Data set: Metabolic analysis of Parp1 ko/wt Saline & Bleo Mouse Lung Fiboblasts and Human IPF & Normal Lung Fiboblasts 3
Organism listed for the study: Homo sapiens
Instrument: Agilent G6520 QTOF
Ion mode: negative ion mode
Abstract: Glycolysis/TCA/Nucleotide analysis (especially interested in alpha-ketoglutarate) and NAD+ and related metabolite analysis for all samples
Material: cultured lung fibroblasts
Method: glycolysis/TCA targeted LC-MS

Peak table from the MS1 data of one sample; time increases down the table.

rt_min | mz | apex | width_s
5.08 | 271.087 | 8.6e2 | 22
5.08 | 300.202 | 6.3e2 | 12
5.10 | 354.050 | 1.4e3 | 25
5.10 | 135.893 | 1.1e3 | 101
5.10 | 229.145 | 8.4e2 | 18
5.10 | 146.081 | 5.9e2 | 45
5.10 | 387.168 | 5.5e2 | 9
5.12 | 603.957 | 1.5e3 | 6
5.12 | 1008.006 | 1.4e3 | 47
5.12 | 999.018 | 1.2e3 | 23
5.12 | 828.988 | 1.2e3 | 10
5.12 | 242.178 | 1.2e3 | 6
5.12 | 529.255 | 9.8e2 | 39
5.12 | 248.043 | 9.4e2 | 14
5.12 | 839.999 | 8.7e2 | 6
5.12 | 709.940 | 8.7e2 | 74
5.12 | 152.931 | 7.7e2 | 9
5.12 | 593.975 | 7.6e2 | 69
5.12 | 387.014 | 7.6e2 | 4
5.12 | 481.963 | 7.3e2 | 14
5.12 | 1036.048 | 6.6e2 | 13
5.12 | 952.018 | 6.5e2 | 15
5.12 | 469.945 | 6.5e2 | 14
5.12 | 1010.011 | 5.9e2 | 24
5.12 | 132.898 | 5.7e2 | 46
5.13 | 208.072 | 1.3e3 | 31
5.13 | 128.034 | 1.2e3 | 127
5.13 | 174.990 | 1.1e3 | 44
5.13 | 1031.008 | 1.1e3 | 5
5.13 | 421.108 | 7.8e2 | 7
5.13 | 195.137 | 7.7e2 | 7
5.13 | 355.053 | 5.8e2 | 12
5.15 | 481.257 | 1.3e3 | 35
5.15 | 277.031 | 6.7e2 | 7
5.17 | 153.030 | 1.3e3 | 63
5.17 | 297.150 | 8.3e2 | 25
5.17 | 340.995 | 6.3e2 | 8
5.18 | 275.054 | 9.9e2 | 26
5.18 | 169.071 | 6.9e2 | 39
5.18 | 282.251 | 6.3e2 | 34
5.18 | 371.057 | 6.1e2 | 18
5.20 | 244.065 | 1.0e3 | 34
5.20 | 294.069 | 8.9e2 | 17
5.20 | 263.054 | 7.9e2 | 16
5.22 | 257.234 | 7.7e2 | 20
5.22 | 92.927 | 7.0e2 | 89
5.22 | 337.230 | 6.3e2 | 13
5.22 | 859.528 | 5.8e2 | 23
5.22 | 513.217 | 5.6e2 | 16
5.23 | 176.989 | 9.5e2 | 92
5.23 | 151.046 | 8.2e2 | 8
5.23 | 243.194 | 6.3e2 | 10
5.25 | 183.005 | 8.8e2 | 20
5.25 | 181.001 | 5.8e2 | 15
5.25 | 1034.997 | 5.7e2 | 19
5.27 | 279.230 | 1.4e3 | 10
5.27 | 417.067 | 6.1e2 | 14
5.28 | 150.048 | 1.2e3 | 28
5.28 | 136.014 | 9.3e2 | 7
5.28 | 433.326 | 7.5e2 | 10
5.30 | 347.010 | 7.0e2 | 5
5.30 | 254.222 | 5.6e2 | 6
5.32 | 218.032 | 9.3e2 | 12
5.32 | 297.240 | 8.3e2 | 20
5.32 | 209.067 | 7.2e2 | 15
5.32 | 269.138 | 6.7e2 | 14
5.32 | 345.140 | 5.7e2 | 6
5.35 | 271.083 | 1.1e3 | 4
5.35 | 513.207 | 5.8e2 | 5
5.37 | 277.031 | 8.7e2 | 6
5.37 | 274.051 | 6.5e2 | 21
5.40 | 310.163 | 1.0e3 | 18
5.42 | 215.164 | 1.0e3 | 33
5.42 | 757.980 | 7.5e2 | 103
5.42 | 179.175 | 6.7e2 | 21
5.42 | 271.229 | 6.5e2 | 12
5.42 | 197.152 | 6.5e2 | 31
5.42 | 861.556 | 6.2e2 | 11
5.43 | 311.170 | 1.2e3 | 34
5.45 | 136.017 | 1.2e3 | 11
5.45 | 112.985 | 1.0e3 | 14
5.45 | 271.089 | 6.0e2 | 9
5.48 | 299.005 | 8.5e2 | 11
5.50 | 240.080 | 1.5e3 | 60
5.50 | 251.126 | 1.4e3 | 29
5.50 | 179.177 | 7.2e2 | 39
5.50 | 177.039 | 6.4e2 | 10
5.50 | 417.073 | 6.0e2 | 39
5.51 | 351.221 | 5.8e2 | 19
5.53 | 380.991 | 5.9e2 | 13
5.55 | 279.229 | 8.5e2 | 11
5.55 | 89.024 | 6.5e2 | 12
5.55 | 325.170 | 6.4e2 | 9
5.55 | 249.972 | 6.0e2 | 7
5.56 | 433.329 | 8.8e2 | 22
5.58 | 221.015 | 9.2e2 | 36
5.58 | 265.146 | 8.9e2 | 19
5.58 | 248.040 | 7.2e2 | 8
5.58 | 125.023 | 6.6e2 | 49
5.58 | 150.935 | 6.1e2 | 16
